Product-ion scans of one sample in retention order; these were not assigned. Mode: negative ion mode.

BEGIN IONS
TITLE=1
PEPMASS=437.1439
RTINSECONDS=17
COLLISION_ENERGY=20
257.0811 999
321.0266 173
258.0964 143
258.0812 109
111.0099 67
239.0734 48
205.0453 45
277.0825 43
174.0645 39
218.0146 39
112.0141 34
101.0285 32
213.0573 31
276.0598 31
END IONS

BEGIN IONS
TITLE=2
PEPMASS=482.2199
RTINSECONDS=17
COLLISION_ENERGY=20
190.0271 999
221.0394 525
262.9971 508
286.0805 474
198.0722 440
167.0326 406
377.1769 390
137.0242 322
END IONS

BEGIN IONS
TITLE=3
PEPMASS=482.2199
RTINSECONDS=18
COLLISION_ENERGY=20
135.0413 999
366.1665 671
152.0095 585
281.0751 428
283.1086 385
161.0294 371
387.0304 371
201.0266 342
205.0449 328
162.0242 314
412.2069 300
288.1224 285
303.1522 271
227.0423 257
END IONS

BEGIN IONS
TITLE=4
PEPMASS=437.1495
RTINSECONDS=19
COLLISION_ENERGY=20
257.0815 999
216.9497 839
437.1522 454
101.0202 238
258.0746 217
228.9985 210
190.0460 182
135.0358 168
173.0579 147
277.0885 133
END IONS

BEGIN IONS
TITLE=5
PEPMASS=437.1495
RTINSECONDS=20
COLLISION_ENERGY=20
257.0813 999
239.0688 782
259.0959 417
101.0213 408
113.0232 313
242.0503 252
235.0377 182
258.0856 182
318.1096 174
131.0279 156
END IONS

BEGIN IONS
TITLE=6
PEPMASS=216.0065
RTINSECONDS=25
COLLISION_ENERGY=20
132.0190 999
104.0283 303
160.0196 295
188.0225 295
160.0097 187
186.0327 151
116.0204 125
134.0271 95
188.0071 95
118.0047 64
159.0073 47
189.0188 42
END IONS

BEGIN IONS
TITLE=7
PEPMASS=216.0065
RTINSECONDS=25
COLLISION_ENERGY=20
132.0202 999
104.0250 363
160.0080 244
187.0046 208
188.0146 195
159.8354 122
116.0231 99
133.0189 66
END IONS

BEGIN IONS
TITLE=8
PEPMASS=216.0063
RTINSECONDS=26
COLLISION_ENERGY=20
132.0210 999
188.0031 460
188.0164 302
189.0130 202
186.9994 120
115.0094 108
216.0043 104
133.0289 95
187.0094 77
129.8777 62
160.0030 60
115.0208 45
128.9560 44
129.9083 40
160.0126 40
190.0059 35
104.0272 33
END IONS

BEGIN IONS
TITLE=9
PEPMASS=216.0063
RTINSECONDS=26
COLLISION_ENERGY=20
132.0179 999
188.0106 452
131.0200 127
160.0179 105
133.0287 70
158.9982 66
216.0055 60
128.8678 57
187.0111 55
104.0244 45
189.0155 41
165.0357 39
END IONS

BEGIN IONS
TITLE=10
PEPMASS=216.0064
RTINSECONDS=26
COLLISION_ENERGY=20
132.0276 999
132.0183 960
188.0117 621
199.8815 165
104.0265 154
115.0171 152
159.0084 112
189.0101 83
199.7863 79
160.0143 76
187.0124 56
189.0278 53
133.0259 50
116.0262 46
178.9114 35
118.0023 31
END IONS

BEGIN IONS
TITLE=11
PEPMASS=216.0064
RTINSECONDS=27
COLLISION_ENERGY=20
132.0222 999
188.0065 300
133.0245 226
132.0125 213
104.0233 150
191.0397 108
115.0170 77
119.0128 60
187.0094 54
160.0137 48
189.0158 30
END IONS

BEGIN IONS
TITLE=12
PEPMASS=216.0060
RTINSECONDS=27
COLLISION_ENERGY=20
132.0162 999
188.0088 453
132.0269 428
160.0190 193
115.0157 184
133.0247 150
216.0073 148
189.0124 145
183.8657 75
190.8197 62
189.0260 60
117.0382 52
131.0155 44
166.8692 37
164.8685 30
END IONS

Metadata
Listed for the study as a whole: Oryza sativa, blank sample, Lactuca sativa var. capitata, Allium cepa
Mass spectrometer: Waters Xevo G2 Q-Tof
Sample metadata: organism: Glehnia littoralis; tissue: flower bud, flower
Data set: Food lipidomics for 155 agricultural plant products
